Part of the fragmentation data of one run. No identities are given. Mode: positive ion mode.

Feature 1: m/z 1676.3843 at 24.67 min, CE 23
x: [155.158, 155.290, 200.140, 224.276, 232.377, 238.878, 256.215, 573.837, 1562.448]
RelativeIntensity: [87, 99, 81, 75, 94, 85, 94, 78, 100]

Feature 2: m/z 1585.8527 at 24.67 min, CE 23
x: [150.169, 175.496, 181.954, 184.411, 199.508, 202.089, 227.280, 351.727, 432.658, 527.534, 540.633, 978.453, 1146.917]
RelativeIntensity: [71, 66, 58, 66, 53, 100, 59, 56, 54, 63, 61, 78, 65]

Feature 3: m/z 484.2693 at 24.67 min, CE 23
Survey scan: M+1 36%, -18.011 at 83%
x: [63.061, 97.866, 115.023, 119.021, 166.019, 446.958, 465.313, 484.275]
RelativeIntensity: [45, 46, 45, 51, 42, 47, 46, 100]

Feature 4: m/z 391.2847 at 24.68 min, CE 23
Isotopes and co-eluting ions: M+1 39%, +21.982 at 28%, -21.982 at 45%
x: [62.974, 88.978, 179.894, 292.219, 314.822, 379.410]
RelativeIntensity: [100, 91, 92, 91, 100, 97]

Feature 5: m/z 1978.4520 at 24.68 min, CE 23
x: [237.213, 267.306, 272.711, 350.706, 504.452, 839.005, 1602.229]
RelativeIntensity: [86, 82, 86, 100, 87, 97, 96]

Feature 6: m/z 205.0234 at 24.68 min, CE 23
x: [88.978, 93.002, 116.847, 125.990, 205.023]
RelativeIntensity: [16, 12, 13, 11, 100]

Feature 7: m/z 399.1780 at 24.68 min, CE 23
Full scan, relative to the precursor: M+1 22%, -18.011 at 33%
x: [111.140, 241.018, 380.990, 399.178]
RelativeIntensity: [3, 3, 2, 100]

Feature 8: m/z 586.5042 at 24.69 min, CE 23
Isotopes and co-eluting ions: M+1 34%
x: [69.201, 71.840, 86.857, 91.271, 122.594, 123.718, 150.227, 158.563, 221.548, 223.215, 233.303, 294.876, 396.758]
RelativeIntensity: [87, 85, 85, 83, 79, 73, 100, 81, 83, 76, 97, 82, 84]

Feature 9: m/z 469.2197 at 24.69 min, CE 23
x: [57.975, 102.094, 253.902, 469.220]
RelativeIntensity: [29, 28, 33, 100]

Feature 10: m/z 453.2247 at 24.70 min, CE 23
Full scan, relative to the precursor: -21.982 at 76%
x: [67.895, 106.981, 117.102, 142.923, 170.097, 176.060, 187.086, 203.106, 206.915, 219.102, 308.828, 393.996, 453.226]
RelativeIntensity: [23, 27, 26, 28, 22, 23, 23, 25, 27, 24, 22, 23, 100]

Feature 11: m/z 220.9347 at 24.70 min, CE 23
x: [55.205, 62.603, 80.464, 85.478, 90.977, 101.765, 182.251]
RelativeIntensity: [19, 19, 18, 20, 100, 17, 18]

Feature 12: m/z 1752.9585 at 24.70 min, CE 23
x: [202.089, 212.992, 215.936, 225.527, 233.234, 298.212, 389.450, 714.974, 720.013, 871.470, 996.364]
RelativeIntensity: [100, 53, 49, 55, 60, 54, 53, 54, 55, 58, 59]

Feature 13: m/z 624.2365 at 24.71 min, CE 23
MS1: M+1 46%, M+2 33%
x: [107.976, 110.849, 191.974, 248.742, 285.825, 330.909, 477.867]
RelativeIntensity: [85, 84, 90, 94, 100, 88, 88]

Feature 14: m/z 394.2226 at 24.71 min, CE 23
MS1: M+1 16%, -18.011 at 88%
x: [66.039, 241.042, 262.025, 273.810]
RelativeIntensity: [100, 89, 75, 90]

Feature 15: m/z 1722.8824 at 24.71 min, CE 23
x: [174.201, 271.054, 419.037, 641.885, 641.953, 1635.339, 1690.737]
RelativeIntensity: [72, 88, 92, 81, 87, 90, 100]

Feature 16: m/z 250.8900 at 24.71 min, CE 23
x: [73.033, 106.856, 135.081, 233.092]
RelativeIntensity: [53, 52, 100, 53]

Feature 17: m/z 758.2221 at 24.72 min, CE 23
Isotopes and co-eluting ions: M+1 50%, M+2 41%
x: [85.907, 149.045, 167.055, 221.085, 225.043, 239.095, 281.051, 295.104, 299.062, 341.019, 355.070, 359.029, 415.037, 429.089, 503.107, 758.222]
RelativeIntensity: [4, 6, 5, 11, 8, 19, 26, 5, 100, 12, 30, 42, 49, 57, 55, 10]

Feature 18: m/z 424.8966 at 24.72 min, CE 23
x: [65.096, 164.077, 293.964]
RelativeIntensity: [100, 93, 95]

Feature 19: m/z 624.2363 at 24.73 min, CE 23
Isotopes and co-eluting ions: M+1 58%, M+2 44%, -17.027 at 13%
x: [77.000, 80.948, 92.052, 106.930, 126.087, 212.907, 378.824, 473.196]
RelativeIntensity: [100, 79, 81, 78, 80, 77, 91, 82]

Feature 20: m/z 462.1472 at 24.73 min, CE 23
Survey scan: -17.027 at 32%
x: [179.063, 196.070, 236.937, 298.005, 301.755, 329.034, 420.908]
RelativeIntensity: [83, 100, 75, 100, 89, 77, 91]

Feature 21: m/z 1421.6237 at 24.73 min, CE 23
x: [217.757, 251.841, 402.020, 419.725, 542.514, 695.745, 1091.662]
RelativeIntensity: [92, 98, 77, 94, 100, 91, 94]

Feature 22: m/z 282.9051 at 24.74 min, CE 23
x: [90.079, 105.883, 176.224]
RelativeIntensity: [83, 91, 100]

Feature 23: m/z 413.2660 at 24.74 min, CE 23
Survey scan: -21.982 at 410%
x: [56.937, 97.922, 196.886, 231.288, 303.922, 347.072, 413.266]
RelativeIntensity: [53, 43, 59, 52, 60, 50, 100]

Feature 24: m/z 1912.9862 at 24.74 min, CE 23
x: [150.123, 163.900, 263.340, 283.620, 423.445, 433.778, 461.968, 514.981, 543.855, 728.895, 935.276, 1399.125, 1407.769, 1733.314, 1785.478]
RelativeIntensity: [80, 66, 69, 73, 74, 79, 74, 79, 100, 88, 74, 81, 84, 74, 88]

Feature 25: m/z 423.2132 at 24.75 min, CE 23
x: [56.374, 62.796, 69.126, 85.541, 93.449, 102.573, 117.018, 123.656, 124.416, 132.234, 139.140, 142.545, 165.500, 423.213]
RelativeIntensity: [8, 8, 10, 8, 9, 8, 8, 7, 8, 7, 8, 9, 10, 100]

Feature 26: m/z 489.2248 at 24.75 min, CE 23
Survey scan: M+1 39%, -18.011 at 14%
x: [58.921, 65.029, 284.993, 293.758, 297.739, 342.972, 418.996, 489.225]
RelativeIntensity: [10, 8, 8, 7, 7, 8, 9, 100]

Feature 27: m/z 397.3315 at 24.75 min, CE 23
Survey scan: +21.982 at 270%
x: [64.902, 113.120, 397.331]
RelativeIntensity: [41, 39, 100]

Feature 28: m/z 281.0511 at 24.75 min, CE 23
x: [79.712, 83.845, 151.321, 222.195, 237.273, 281.050]
RelativeIntensity: [72, 79, 85, 96, 85, 100]

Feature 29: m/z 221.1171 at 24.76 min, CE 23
x: [90.977, 100.125, 132.013, 180.977, 201.070, 201.218, 221.117]
RelativeIntensity: [22, 5, 5, 5, 5, 5, 100]

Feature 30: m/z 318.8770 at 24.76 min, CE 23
x: [50.268, 65.514, 78.928, 85.603, 91.244, 133.625, 185.728, 252.452, 271.785]
RelativeIntensity: [94, 97, 92, 94, 90, 97, 100, 81, 88]

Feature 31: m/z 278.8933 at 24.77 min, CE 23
x: [60.885, 84.925, 104.850, 141.108, 250.304]
RelativeIntensity: [79, 71, 69, 88, 100]

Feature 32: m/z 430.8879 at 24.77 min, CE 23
x: [76.057, 152.891, 179.021, 307.749, 360.028, 361.026, 415.991]
RelativeIntensity: [41, 36, 36, 40, 46, 100, 37]

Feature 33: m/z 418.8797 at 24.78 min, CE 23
x: [75.059, 143.010, 165.898, 265.710]
RelativeIntensity: [85, 80, 100, 89]

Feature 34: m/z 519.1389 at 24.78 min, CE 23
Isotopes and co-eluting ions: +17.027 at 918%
x: [90.071, 149.044, 150.816, 158.158, 255.046, 299.062, 312.389, 315.953, 404.273]
RelativeIntensity: [60, 62, 56, 65, 58, 100, 69, 66, 75]

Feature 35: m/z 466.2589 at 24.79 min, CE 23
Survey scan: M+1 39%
x: [57.726, 59.854, 66.434, 70.757, 74.733, 80.035, 84.400, 87.443, 88.230, 111.390, 131.153, 149.414, 230.643, 263.683]
RelativeIntensity: [83, 84, 83, 94, 94, 89, 94, 96, 86, 83, 100, 100, 96, 88]

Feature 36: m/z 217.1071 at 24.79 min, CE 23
x: [49.973, 51.934, 123.166, 155.071, 158.819, 175.935, 199.097, 217.107]
RelativeIntensity: [19, 20, 23, 25, 21, 18, 18, 100]

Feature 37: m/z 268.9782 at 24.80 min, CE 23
x: [105.903, 132.026, 201.159, 251.092]
RelativeIntensity: [78, 83, 100, 76]

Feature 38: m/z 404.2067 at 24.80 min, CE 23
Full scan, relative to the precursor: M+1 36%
x: [79.062, 104.013, 158.824, 262.195, 286.035, 353.061]
RelativeIntensity: [85, 91, 100, 97, 89, 78]

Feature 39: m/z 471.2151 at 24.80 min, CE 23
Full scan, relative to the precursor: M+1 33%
x: [68.014, 173.049, 173.922, 197.775, 197.855, 245.108, 295.882, 354.674, 471.214]
RelativeIntensity: [33, 32, 25, 31, 29, 28, 28, 31, 100]

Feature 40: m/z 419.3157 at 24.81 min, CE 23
x: [104.916, 107.056, 179.134, 191.133]
RelativeIntensity: [87, 100, 83, 97]

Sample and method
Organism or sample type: Homo sapiens
Mass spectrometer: Thermo Orbitrap Exploris 240
Preparation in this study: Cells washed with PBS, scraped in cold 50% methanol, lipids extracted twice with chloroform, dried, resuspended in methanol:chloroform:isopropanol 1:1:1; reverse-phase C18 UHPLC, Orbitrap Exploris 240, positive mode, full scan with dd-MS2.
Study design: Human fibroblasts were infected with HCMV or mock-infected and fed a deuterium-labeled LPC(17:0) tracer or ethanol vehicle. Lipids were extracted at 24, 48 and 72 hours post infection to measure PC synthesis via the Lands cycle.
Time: 72 hours post infection
Strain: HFF-hTERT fibroblasts
Material: cultured fibroblast cells
Treatment: HCMV infection (TB40/E-GFP)
Dataset: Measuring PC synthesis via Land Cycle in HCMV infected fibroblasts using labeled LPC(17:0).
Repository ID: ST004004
